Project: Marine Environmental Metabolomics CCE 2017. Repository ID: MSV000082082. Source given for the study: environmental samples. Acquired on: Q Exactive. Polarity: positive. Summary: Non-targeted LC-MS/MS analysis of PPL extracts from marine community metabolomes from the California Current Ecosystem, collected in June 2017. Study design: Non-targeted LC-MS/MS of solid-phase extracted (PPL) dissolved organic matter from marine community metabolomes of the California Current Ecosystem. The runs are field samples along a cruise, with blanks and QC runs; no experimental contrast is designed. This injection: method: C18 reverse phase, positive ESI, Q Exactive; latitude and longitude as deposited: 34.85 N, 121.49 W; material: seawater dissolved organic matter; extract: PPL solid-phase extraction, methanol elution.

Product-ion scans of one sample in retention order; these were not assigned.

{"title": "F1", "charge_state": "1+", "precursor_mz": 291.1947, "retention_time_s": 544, "data": [[95.049, 46], [95.086, 54], [105.070, 40], [107.085, 72], [119.086, 73], [121.101, 41], [133.101, 89], [145.101, 39], [147.117, 43], [149.096, 53], [157.102, 43], [159.117, 36], [161.096, 37], [161.133, 54], [171.117, 97], [173.132, 54], [175.112, 150], [185.133, 57], [187.149, 35], [189.127, 47], [199.112, 52], [203.143, 98], [211.148, 83], [213.164, 112], [215.144, 74], [217.123, 62], [227.180, 57], [229.159, 142], [231.139, 79], [231.174, 281], [233.154, 34], [245.191, 36], [255.174, 140], [273.151, 39], [273.185, 999], [291.195, 457]]}

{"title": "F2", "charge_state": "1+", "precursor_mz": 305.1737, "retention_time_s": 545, "data": [[95.086, 175], [105.070, 161], [107.086, 176], [109.064, 194], [109.102, 118], [119.086, 169], [121.101, 237], [123.081, 133], [131.086, 142], [135.080, 138], [143.086, 159], [145.101, 158], [147.117, 146], [157.102, 172], [159.117, 220], [161.096, 182], [171.117, 219], [173.133, 144], [175.076, 123], [175.112, 150], [185.097, 118], [187.112, 125], [187.149, 125], [199.148, 172], [201.128, 122], [203.106, 189], [227.107, 138], [227.143, 195], [241.159, 167], [245.117, 116], [245.155, 300], [259.170, 330], [269.154, 140], [287.164, 645], [287.201, 207], [305.173, 999]]}

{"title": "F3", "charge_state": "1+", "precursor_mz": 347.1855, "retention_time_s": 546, "data": [[81.070, 64], [107.086, 82], [119.086, 99], [121.101, 59], [135.081, 67], [145.101, 69], [147.117, 63], [157.101, 108], [159.117, 201], [171.117, 168], [183.117, 221], [185.096, 132], [185.132, 87], [187.112, 123], [195.117, 60], [197.132, 66], [199.112, 105], [213.128, 115], [227.107, 75], [227.180, 60], [231.102, 112], [237.165, 102], [239.179, 126], [241.159, 58], [255.174, 390], [257.190, 109], [265.159, 58], [269.154, 70], [283.169, 259], [287.165, 95], [301.180, 376], [311.163, 84], [315.158, 77], [329.174, 139], [329.211, 92], [347.185, 999]]}

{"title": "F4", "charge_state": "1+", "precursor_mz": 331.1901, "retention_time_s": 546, "data": [[81.070, 72], [93.070, 75], [95.049, 69], [95.086, 80], [107.086, 105], [119.086, 152], [121.101, 93], [133.101, 117], [135.080, 91], [143.086, 84], [145.101, 112], [147.117, 71], [157.101, 119], [159.117, 136], [169.101, 76], [171.117, 194], [173.096, 71], [173.133, 76], [175.112, 69], [183.117, 91], [185.132, 67], [187.112, 85], [197.132, 70], [211.149, 76], [225.128, 68], [229.123, 117], [239.180, 73], [253.159, 82], [267.175, 139], [269.189, 86], [271.169, 263], [285.185, 201], [295.169, 147], [313.143, 98], [313.180, 396], [331.189, 999]]}

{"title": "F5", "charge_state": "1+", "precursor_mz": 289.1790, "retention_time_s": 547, "data": [[81.070, 115], [83.049, 116], [90.977, 109], [95.086, 130], [105.070, 110], [107.086, 142], [109.065, 283], [109.101, 155], [119.086, 136], [131.086, 133], [133.101, 131], [145.101, 143], [151.075, 236], [157.102, 147], [159.117, 195], [161.096, 118], [171.117, 164], [173.096, 171], [173.133, 111], [183.117, 143], [185.133, 172], [187.112, 151], [189.128, 136], [211.112, 121], [213.127, 142], [215.107, 164], [225.164, 109], [229.123, 149], [229.159, 193], [231.139, 129], [243.140, 119], [243.175, 165], [253.159, 141], [271.133, 148], [271.169, 480], [289.179, 999]]}

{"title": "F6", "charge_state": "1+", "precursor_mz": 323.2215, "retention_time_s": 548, "data": [[79.054, 265], [81.070, 328], [91.054, 399], [93.070, 353], [95.086, 269], [99.081, 102], [105.070, 355], [107.086, 337], [109.101, 108], [117.070, 114], [119.086, 433], [121.101, 596], [129.070, 84], [131.086, 335], [133.101, 999], [135.081, 94], [135.117, 454], [143.086, 129], [145.101, 343], [147.117, 703], [149.096, 146], [157.101, 215], [159.117, 119], [171.117, 386], [175.112, 97], [185.132, 120], [187.149, 123], [189.128, 81], [189.164, 141], [203.144, 105], [203.180, 191], [213.164, 909], [231.175, 810], [249.185, 117], [305.211, 163], [323.222, 524]]}

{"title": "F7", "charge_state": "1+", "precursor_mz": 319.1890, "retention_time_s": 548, "data": [[93.070, 54], [95.086, 55], [105.070, 79], [107.086, 76], [109.101, 47], [119.085, 77], [121.101, 53], [131.086, 47], [133.101, 62], [135.080, 49], [145.101, 71], [147.117, 50], [149.096, 41], [157.101, 70], [159.117, 70], [171.117, 92], [173.133, 69], [175.112, 44], [185.133, 68], [191.107, 42], [199.112, 49], [199.148, 45], [213.128, 42], [217.123, 48], [227.143, 44], [241.159, 43], [245.153, 47], [255.176, 69], [259.133, 40], [259.170, 72], [273.185, 97], [283.169, 61], [301.143, 73], [301.179, 169], [301.216, 89], [319.188, 999]]}

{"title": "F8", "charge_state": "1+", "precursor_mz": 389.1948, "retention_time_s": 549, "data": [[81.070, 69], [91.054, 33], [93.070, 78], [95.049, 38], [95.086, 77], [105.070, 39], [107.086, 103], [109.065, 80], [109.101, 30], [119.086, 86], [121.101, 37], [123.081, 40], [131.086, 65], [133.102, 42], [135.080, 33], [137.096, 32], [145.102, 30], [147.081, 33], [149.096, 70], [157.102, 65], [159.117, 41], [171.117, 58], [173.131, 34], [185.133, 36], [227.144, 35], [255.137, 33], [311.164, 33], [311.200, 39], [325.180, 59], [329.175, 69], [343.191, 34], [353.174, 60], [357.169, 34], [371.186, 75], [371.222, 72], [389.194, 999]]}

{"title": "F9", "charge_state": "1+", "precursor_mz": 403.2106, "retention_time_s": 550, "data": [[81.070, 63], [83.049, 53], [91.054, 47], [93.070, 50], [95.085, 120], [105.070, 63], [107.086, 119], [109.064, 119], [109.101, 129], [119.086, 121], [121.065, 44], [121.101, 48], [133.101, 56], [135.080, 50], [145.101, 56], [147.081, 102], [147.117, 115], [157.101, 58], [159.117, 67], [173.096, 44], [187.112, 62], [189.127, 42], [205.124, 46], [213.128, 47], [223.149, 49], [230.110, 46], [325.180, 48], [327.193, 47], [339.196, 45], [343.192, 60], [353.176, 66], [357.205, 52], [371.183, 139], [385.200, 140], [385.241, 96], [403.210, 999]]}

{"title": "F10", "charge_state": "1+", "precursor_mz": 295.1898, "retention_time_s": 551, "data": [[81.070, 254], [93.070, 240], [95.049, 184], [95.085, 259], [105.070, 244], [107.085, 271], [109.065, 191], [109.101, 189], [119.086, 267], [121.101, 268], [123.080, 247], [123.117, 204], [133.102, 211], [135.080, 227], [137.097, 195], [147.080, 208], [147.117, 226], [157.101, 291], [159.117, 180], [161.096, 323], [161.132, 196], [171.117, 209], [175.112, 374], [189.091, 195], [189.128, 212], [203.107, 373], [217.123, 197], [217.159, 193], [221.118, 292], [231.138, 224], [235.133, 220], [249.150, 205], [249.184, 230], [263.128, 232], [277.180, 470], [295.190, 999]]}

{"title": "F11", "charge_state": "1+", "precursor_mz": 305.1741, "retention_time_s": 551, "data": [[95.086, 128], [105.070, 123], [107.086, 194], [109.065, 371], [109.101, 125], [119.086, 202], [121.101, 180], [133.101, 180], [135.080, 156], [145.101, 160], [147.117, 124], [151.076, 155], [157.101, 143], [159.117, 222], [161.097, 141], [171.117, 195], [173.096, 138], [173.132, 154], [185.133, 165], [187.112, 126], [199.112, 174], [199.148, 158], [203.108, 179], [205.123, 150], [213.128, 147], [217.123, 124], [227.107, 127], [227.143, 131], [231.138, 145], [241.158, 160], [245.154, 255], [259.169, 360], [269.153, 153], [287.164, 552], [287.200, 291], [305.173, 999]]}

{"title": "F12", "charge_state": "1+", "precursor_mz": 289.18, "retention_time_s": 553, "data": [[95.049, 179], [95.086, 95], [105.070, 75], [109.065, 448], [109.101, 171], [119.086, 120], [121.101, 87], [133.101, 88], [135.081, 93], [145.101, 118], [147.081, 86], [147.117, 87], [151.076, 999], [157.102, 90], [159.118, 112], [161.097, 92], [171.117, 85], [173.096, 90], [173.133, 105], [175.076, 123], [183.117, 78], [185.133, 89], [187.112, 97], [189.127, 79], [201.127, 71], [211.149, 79], [215.107, 95], [229.124, 113], [229.159, 110], [231.140, 102], [233.118, 93], [243.138, 82], [243.175, 115], [271.134, 79], [271.169, 293], [289.179, 666]]}

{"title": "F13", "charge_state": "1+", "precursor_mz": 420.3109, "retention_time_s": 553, "data": [[79.055, 175], [81.070, 191], [93.070, 197], [94.065, 602], [95.049, 53], [95.086, 183], [96.081, 826], [97.065, 45], [107.085, 156], [114.961, 47], [119.086, 79], [121.065, 198], [121.101, 59], [133.102, 60], [135.081, 65], [147.117, 167], [149.096, 44], [150.128, 79], [159.117, 52], [165.127, 48], [187.113, 56], [197.132, 48], [204.139, 64], [205.123, 219], [222.149, 62], [309.156, 48], [340.032, 56], [342.183, 55], [349.179, 48], [366.279, 59], [367.229, 54], [384.292, 410], [385.200, 66], [402.301, 999], [403.210, 172], [420.315, 296]]}

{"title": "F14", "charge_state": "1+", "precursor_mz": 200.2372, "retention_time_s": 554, "data": [[76.928, 5], [85.101, 29], [88.969, 34], [90.948, 15], [106.979, 6], [107.950, 18], [114.972, 32], [125.961, 31], [128.951, 222], [135.946, 74], [146.961, 187], [153.956, 64], [158.962, 73], [169.978, 19], [176.971, 38], [200.237, 999]]}

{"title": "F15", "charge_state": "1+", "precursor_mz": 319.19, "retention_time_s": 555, "data": [[81.070, 130], [93.070, 115], [95.086, 132], [105.070, 96], [107.086, 218], [113.060, 93], [119.086, 189], [121.101, 147], [123.081, 119], [133.101, 162], [145.101, 176], [147.117, 128], [149.096, 115], [157.102, 133], [159.118, 149], [171.117, 182], [173.133, 96], [185.133, 126], [187.112, 96], [199.112, 103], [199.148, 94], [201.128, 105], [213.164, 93], [219.139, 94], [227.144, 102], [241.159, 145], [255.175, 140], [259.133, 102], [259.170, 150], [273.185, 291], [283.169, 135], [287.164, 127], [301.143, 188], [301.179, 370], [301.215, 126], [319.189, 999]]}

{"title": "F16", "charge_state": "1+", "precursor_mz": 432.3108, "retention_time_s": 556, "data": [[79.054, 100], [81.070, 59], [91.054, 49], [93.070, 139], [94.065, 605], [95.049, 56], [95.086, 48], [96.081, 766], [97.065, 25], [105.070, 57], [107.086, 100], [113.060, 45], [119.086, 41], [121.065, 101], [121.101, 24], [133.101, 69], [134.096, 24], [135.081, 24], [135.117, 69], [145.101, 25], [149.132, 21], [150.128, 177], [152.107, 23], [159.117, 84], [161.097, 24], [168.139, 23], [178.123, 41], [187.112, 21], [204.139, 95], [205.122, 197], [222.150, 80], [229.159, 65], [378.282, 21], [396.291, 325], [414.301, 999], [432.308, 312]]}

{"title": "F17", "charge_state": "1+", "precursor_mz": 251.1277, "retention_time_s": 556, "data": [[81.070, 140], [91.054, 114], [93.070, 406], [95.049, 350], [95.086, 166], [99.044, 158], [105.070, 199], [107.086, 336], [109.065, 999], [109.101, 477], [111.080, 220], [119.086, 181], [121.101, 162], [123.081, 113], [131.086, 120], [133.101, 140], [135.081, 253], [135.117, 122], [145.101, 702], [147.117, 192], [149.096, 144], [153.055, 107], [153.091, 113], [159.117, 205], [163.112, 217], [173.096, 912], [173.133, 139], [177.128, 121], [191.107, 640], [191.143, 333], [193.086, 112], [205.159, 126], [209.117, 492], [219.138, 174], [233.154, 310], [251.126, 435]]}

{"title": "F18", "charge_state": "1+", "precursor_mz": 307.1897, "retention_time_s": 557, "data": [[81.070, 73], [95.086, 92], [107.086, 103], [109.065, 113], [109.101, 114], [119.086, 126], [121.101, 108], [123.117, 94], [133.101, 98], [135.081, 104], [145.101, 99], [147.117, 87], [149.096, 66], [159.117, 120], [161.096, 68], [163.112, 68], [171.117, 96], [173.096, 81], [173.133, 92], [175.112, 80], [177.128, 74], [187.112, 106], [187.148, 91], [191.107, 88], [201.127, 88], [229.159, 87], [231.138, 106], [243.174, 128], [247.132, 98], [247.171, 97], [249.149, 69], [261.184, 190], [271.169, 160], [288.194, 94], [289.180, 309], [307.189, 999]]}

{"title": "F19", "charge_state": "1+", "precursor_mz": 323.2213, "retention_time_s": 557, "data": [[79.054, 150], [81.070, 218], [85.065, 117], [91.054, 340], [93.070, 276], [95.086, 185], [99.081, 115], [105.070, 359], [107.086, 195], [109.065, 82], [109.101, 114], [117.070, 94], [119.086, 357], [121.101, 484], [131.086, 344], [133.101, 999], [135.081, 92], [135.117, 315], [143.085, 108], [145.101, 342], [147.117, 710], [149.096, 126], [157.101, 192], [159.117, 143], [161.133, 79], [171.117, 357], [185.133, 133], [187.148, 104], [189.127, 91], [189.164, 109], [203.143, 120], [203.180, 223], [213.164, 854], [231.175, 906], [305.211, 125], [323.222, 503]]}

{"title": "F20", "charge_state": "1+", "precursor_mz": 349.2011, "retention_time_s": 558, "data": [[93.070, 195], [95.086, 248], [105.070, 241], [107.086, 392], [109.065, 212], [109.101, 240], [119.086, 303], [121.101, 198], [123.080, 221], [131.086, 197], [133.102, 266], [145.101, 273], [147.117, 267], [149.096, 215], [157.101, 248], [159.117, 315], [165.091, 201], [171.116, 247], [173.096, 242], [173.132, 260], [175.112, 205], [183.117, 256], [185.097, 252], [189.127, 331], [201.128, 209], [203.106, 299], [211.149, 267], [229.124, 249], [257.153, 412], [271.169, 350], [285.185, 317], [289.179, 224], [303.195, 358], [313.179, 420], [331.190, 570], [349.199, 999]]}

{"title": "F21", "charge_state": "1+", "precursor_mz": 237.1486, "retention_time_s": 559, "data": [[81.070, 19], [83.086, 62], [85.029, 102], [93.070, 18], [95.086, 43], [99.044, 15], [105.070, 17], [107.086, 25], [109.065, 30], [109.101, 29], [111.044, 23], [113.023, 999], [119.086, 15], [121.101, 161], [123.044, 24], [123.117, 18], [125.133, 125], [131.034, 31], [131.086, 23], [135.081, 23], [135.117, 15], [137.060, 52], [141.055, 20], [145.101, 22], [155.070, 28], [159.117, 38], [163.112, 18], [172.978, 15], [173.133, 72], [177.091, 15], [177.127, 40], [191.143, 24], [201.127, 40], [205.122, 15], [219.138, 121], [237.148, 201]]}

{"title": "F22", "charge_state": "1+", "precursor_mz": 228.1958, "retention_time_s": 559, "data": [[79.055, 66], [81.070, 427], [83.086, 396], [85.065, 80], [91.054, 32], [93.070, 112], [95.086, 999], [97.065, 99], [97.101, 286], [99.081, 31], [105.070, 72], [107.085, 80], [109.101, 707], [111.081, 103], [111.117, 31], [115.075, 28], [119.086, 174], [121.101, 57], [123.081, 35], [123.117, 98], [128.951, 66], [129.091, 65], [133.101, 283], [135.117, 61], [137.096, 120], [146.962, 67], [147.117, 145], [149.133, 98], [151.148, 129], [163.940, 210], [175.148, 730], [181.951, 125], [186.957, 36], [193.159, 307], [211.170, 92], [228.198, 153]]}

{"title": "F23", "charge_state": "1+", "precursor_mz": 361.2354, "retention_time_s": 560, "data": [[81.070, 50], [93.070, 50], [95.049, 50], [95.085, 52], [107.086, 74], [109.065, 58], [109.101, 75], [119.086, 72], [121.065, 45], [121.101, 62], [123.081, 44], [133.101, 60], [145.101, 84], [147.117, 54], [157.102, 67], [159.081, 46], [159.117, 58], [163.112, 55], [171.117, 49], [173.097, 45], [183.117, 49], [185.096, 54], [187.112, 51], [195.117, 50], [197.134, 52], [199.112, 47], [241.159, 53], [269.155, 52], [283.169, 80], [287.166, 44], [297.185, 55], [301.180, 54], [315.195, 62], [329.175, 80], [343.191, 105], [361.236, 999]]}

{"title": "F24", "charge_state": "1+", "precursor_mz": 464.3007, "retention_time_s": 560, "data": [[81.070, 213], [83.049, 249], [84.081, 215], [93.070, 310], [95.086, 357], [105.070, 226], [106.050, 593], [107.086, 643], [109.101, 999], [118.050, 226], [119.085, 298], [121.101, 794], [123.117, 239], [131.086, 212], [133.101, 437], [135.080, 288], [135.117, 992], [145.101, 432], [147.117, 419], [150.128, 207], [151.112, 814], [157.101, 264], [159.117, 530], [161.133, 269], [171.117, 532], [173.133, 404], [175.112, 230], [177.127, 262], [185.133, 579], [189.127, 205], [214.144, 327], [241.195, 351], [346.238, 368], [364.248, 214], [428.280, 716], [446.291, 471]]}

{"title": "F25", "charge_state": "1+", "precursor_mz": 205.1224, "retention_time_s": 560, "data": [[81.070, 20], [91.054, 23], [93.070, 34], [95.049, 56], [95.086, 10], [99.044, 18], [105.070, 47], [107.086, 91], [113.060, 42], [113.964, 70], [117.070, 45], [119.086, 73], [121.029, 20], [121.065, 19], [121.101, 24], [131.086, 71], [131.974, 40], [133.101, 31], [135.117, 50], [137.060, 20], [144.093, 26], [145.065, 19], [145.101, 127], [147.080, 24], [149.097, 19], [154.990, 10], [159.081, 28], [159.117, 305], [161.096, 18], [163.075, 16], [163.112, 97], [172.089, 18], [177.128, 51], [187.112, 206], [187.148, 17], [205.122, 999]]}

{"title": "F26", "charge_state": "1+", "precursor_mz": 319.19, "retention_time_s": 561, "data": [[81.070, 162], [95.049, 135], [95.085, 205], [105.070, 125], [107.085, 204], [109.065, 160], [109.101, 180], [113.060, 156], [119.086, 146], [121.101, 126], [131.086, 127], [133.101, 178], [143.086, 124], [145.101, 128], [147.117, 126], [149.096, 115], [157.101, 201], [159.117, 214], [171.117, 183], [173.096, 145], [173.133, 114], [175.112, 115], [185.096, 134], [185.133, 135], [199.112, 124], [203.107, 114], [213.128, 158], [217.123, 120], [245.154, 129], [259.168, 187], [273.185, 228], [283.169, 113], [301.143, 211], [301.179, 456], [301.216, 115], [319.190, 999]]}

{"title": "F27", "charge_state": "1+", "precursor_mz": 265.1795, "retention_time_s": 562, "data": [[81.070, 76], [95.086, 117], [107.086, 101], [109.065, 76], [109.101, 74], [119.086, 174], [121.101, 86], [131.086, 136], [133.102, 107], [135.080, 94], [135.117, 79], [145.101, 211], [147.117, 107], [149.096, 157], [159.117, 211], [161.096, 96], [163.112, 153], [173.096, 118], [173.133, 110], [177.091, 110], [179.107, 119], [183.117, 82], [187.112, 152], [187.148, 118], [189.127, 141], [191.107, 139], [201.164, 196], [205.122, 195], [211.148, 125], [219.139, 89], [219.175, 475], [229.159, 432], [233.117, 90], [247.133, 99], [247.169, 999], [265.179, 206]]}

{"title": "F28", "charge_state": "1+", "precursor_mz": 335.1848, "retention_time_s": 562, "data": [[81.070, 126], [93.070, 114], [95.049, 132], [95.086, 209], [105.070, 144], [107.086, 205], [109.102, 165], [111.080, 142], [119.086, 151], [121.101, 100], [131.086, 107], [133.102, 182], [139.075, 147], [145.101, 176], [147.081, 91], [147.117, 104], [149.096, 120], [157.102, 116], [159.117, 177], [171.117, 127], [173.133, 112], [183.117, 137], [185.133, 115], [187.113, 97], [197.133, 99], [229.159, 103], [233.154, 127], [243.138, 139], [257.154, 108], [257.191, 92], [271.169, 110], [289.180, 115], [299.200, 107], [317.175, 198], [317.211, 192], [335.183, 999]]}

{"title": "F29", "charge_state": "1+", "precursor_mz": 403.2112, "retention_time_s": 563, "data": [[79.054, 83], [81.070, 87], [91.054, 77], [93.070, 143], [95.049, 94], [95.086, 125], [105.070, 186], [107.086, 183], [109.065, 95], [109.101, 108], [119.086, 217], [121.065, 396], [121.101, 89], [123.080, 83], [131.086, 83], [133.065, 119], [133.101, 80], [135.080, 79], [145.065, 201], [145.102, 96], [147.081, 539], [157.101, 85], [159.117, 84], [161.097, 107], [163.076, 78], [173.133, 87], [199.112, 110], [203.107, 93], [229.123, 77], [247.133, 74], [339.197, 111], [349.181, 174], [367.191, 163], [371.184, 89], [385.200, 257], [403.210, 999]]}

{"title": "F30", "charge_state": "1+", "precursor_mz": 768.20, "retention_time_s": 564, "data": [[77.960, 27], [91.925, 34], [165.092, 26], [201.182, 30], [362.193, 36], [411.687, 37], [696.251, 108], [732.225, 172], [768.205, 999]]}

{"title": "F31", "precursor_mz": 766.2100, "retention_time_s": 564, "data": [[98.969, 53], [102.128, 57], [127.913, 54], [135.080, 62], [153.195, 49], [238.866, 55], [267.133, 58], [660.771, 74], [694.249, 108], [730.230, 279], [740.540, 71], [766.206, 999]]}

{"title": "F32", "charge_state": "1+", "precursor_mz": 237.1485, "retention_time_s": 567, "data": [[85.065, 50], [91.054, 46], [93.070, 67], [95.086, 55], [99.044, 48], [105.070, 142], [107.086, 146], [113.023, 72], [119.086, 243], [121.101, 238], [131.086, 221], [133.101, 285], [135.081, 68], [135.117, 166], [144.094, 61], [145.101, 79], [149.096, 107], [149.133, 104], [151.112, 46], [159.117, 942], [161.133, 993], [163.075, 80], [163.112, 102], [173.133, 258], [177.091, 122], [177.128, 357], [181.122, 49], [187.112, 169], [190.098, 47], [191.106, 48], [191.143, 302], [201.127, 50], [204.115, 70], [205.123, 911], [219.138, 999], [237.148, 517]]}

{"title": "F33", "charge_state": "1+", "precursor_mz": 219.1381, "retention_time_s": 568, "data": [[89.060, 107], [93.070, 31], [95.049, 19], [95.086, 43], [105.070, 54], [107.070, 52], [107.086, 32], [117.070, 16], [119.085, 44], [121.065, 19], [121.101, 43], [131.086, 86], [133.101, 56], [135.080, 37], [145.102, 76], [147.117, 30], [149.096, 47], [151.076, 18], [159.081, 82], [159.117, 220], [161.096, 31], [163.076, 62], [163.112, 34], [173.096, 38], [173.133, 156], [175.112, 29], [177.091, 89], [177.127, 33], [187.112, 87], [189.090, 17], [190.099, 48], [191.107, 43], [191.143, 54], [201.128, 91], [204.115, 98], [219.138, 999]]}

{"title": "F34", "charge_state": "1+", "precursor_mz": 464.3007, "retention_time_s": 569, "data": [[81.070, 234], [83.049, 223], [84.081, 243], [93.070, 305], [95.086, 362], [106.050, 594], [107.086, 601], [109.101, 999], [119.086, 270], [121.101, 748], [123.117, 226], [133.101, 424], [135.081, 309], [135.117, 927], [145.101, 404], [147.117, 440], [149.096, 245], [149.133, 203], [150.128, 203], [151.112, 754], [157.101, 256], [159.117, 613], [161.133, 310], [163.112, 210], [171.117, 595], [173.133, 400], [175.112, 215], [177.128, 278], [185.133, 599], [189.128, 209], [214.144, 326], [241.195, 438], [346.238, 387], [364.248, 231], [428.280, 980], [446.291, 658]]}

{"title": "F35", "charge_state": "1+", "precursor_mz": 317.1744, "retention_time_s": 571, "data": [[81.070, 69], [95.085, 145], [105.070, 110], [107.086, 153], [109.101, 118], [119.086, 139], [121.101, 88], [131.086, 93], [133.101, 82], [135.081, 100], [137.096, 76], [145.102, 126], [147.117, 72], [157.102, 108], [159.117, 128], [161.096, 102], [171.117, 115], [173.096, 79], [173.132, 71], [183.117, 96], [185.133, 80], [187.112, 98], [197.132, 87], [211.149, 72], [225.128, 75], [225.164, 99], [243.138, 76], [243.174, 73], [253.159, 94], [257.154, 78], [257.190, 72], [271.169, 180], [271.205, 78], [299.163, 235], [299.200, 205], [317.173, 999]]}

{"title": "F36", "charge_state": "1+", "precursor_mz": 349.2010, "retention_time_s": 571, "data": [[81.070, 170], [93.070, 210], [95.049, 128], [95.085, 267], [105.070, 176], [107.086, 191], [109.065, 173], [109.101, 216], [119.086, 263], [121.101, 184], [123.081, 172], [123.117, 172], [131.086, 154], [133.101, 192], [135.081, 143], [145.101, 244], [147.117, 147], [149.096, 237], [151.112, 178], [157.102, 190], [159.117, 186], [161.096, 128], [171.117, 133], [173.132, 141], [175.112, 126], [201.128, 136], [229.123, 164], [257.153, 147], [271.169, 195], [285.184, 201], [303.195, 183], [313.179, 233], [317.175, 144], [331.190, 393], [331.226, 127], [349.199, 999]]}

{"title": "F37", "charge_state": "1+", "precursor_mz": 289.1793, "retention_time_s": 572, "data": [[81.070, 106], [93.070, 115], [95.086, 152], [105.070, 120], [107.085, 123], [109.065, 154], [109.101, 137], [119.086, 150], [133.101, 112], [143.086, 95], [145.102, 191], [147.117, 99], [151.076, 222], [157.101, 118], [159.117, 140], [161.096, 215], [171.117, 412], [173.096, 146], [173.132, 102], [175.075, 93], [175.112, 116], [183.117, 133], [185.133, 152], [187.112, 145], [187.148, 103], [189.127, 139], [211.112, 130], [211.148, 99], [215.107, 134], [225.164, 116], [229.123, 142], [229.159, 219], [231.138, 129], [243.175, 195], [271.169, 424], [289.179, 999]]}

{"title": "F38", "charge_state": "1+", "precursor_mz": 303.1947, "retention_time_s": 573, "data": [[81.070, 89], [93.070, 68], [95.049, 89], [95.086, 136], [105.070, 88], [107.086, 109], [109.065, 69], [109.101, 62], [119.085, 124], [121.101, 70], [123.081, 187], [133.101, 152], [135.117, 87], [145.101, 78], [147.081, 63], [151.076, 247], [157.101, 79], [159.117, 79], [161.096, 128], [171.117, 94], [173.133, 62], [179.107, 125], [183.117, 90], [185.133, 64], [187.112, 60], [189.128, 103], [197.133, 68], [207.138, 128], [229.122, 82], [243.137, 71], [243.174, 59], [257.154, 70], [257.190, 66], [285.148, 72], [285.184, 166], [303.195, 999]]}

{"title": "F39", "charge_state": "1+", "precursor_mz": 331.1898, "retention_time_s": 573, "data": [[81.070, 82], [93.070, 133], [95.086, 74], [97.065, 59], [105.070, 98], [107.086, 108], [109.065, 65], [109.101, 91], [119.086, 120], [121.065, 59], [121.101, 67], [123.080, 74], [133.102, 72], [135.081, 61], [143.086, 72], [145.101, 68], [151.076, 60], [157.102, 67], [159.117, 75], [171.117, 95], [173.096, 67], [173.133, 81], [177.092, 60], [185.133, 71], [187.112, 63], [197.133, 73], [225.128, 71], [225.164, 89], [253.159, 67], [267.175, 65], [271.169, 158], [285.185, 162], [295.169, 83], [313.180, 225], [313.217, 71], [331.189, 999]]}

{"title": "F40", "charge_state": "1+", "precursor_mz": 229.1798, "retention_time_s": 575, "data": [[81.070, 82], [83.086, 75], [93.070, 12], [95.086, 285], [99.081, 43], [105.070, 13], [109.065, 11], [109.101, 38], [119.086, 15], [123.081, 325], [127.112, 44], [137.096, 11], [137.133, 355], [139.112, 44], [141.091, 691], [143.085, 15], [145.101, 50], [147.117, 11], [151.149, 72], [155.143, 999], [157.101, 17], [159.081, 15], [159.117, 34], [169.101, 32], [169.159, 197], [171.117, 13], [173.132, 14], [183.102, 12], [183.117, 62], [185.133, 14], [187.112, 45], [193.122, 11], [197.154, 913], [201.128, 30], [211.111, 18], [211.129, 11]]}
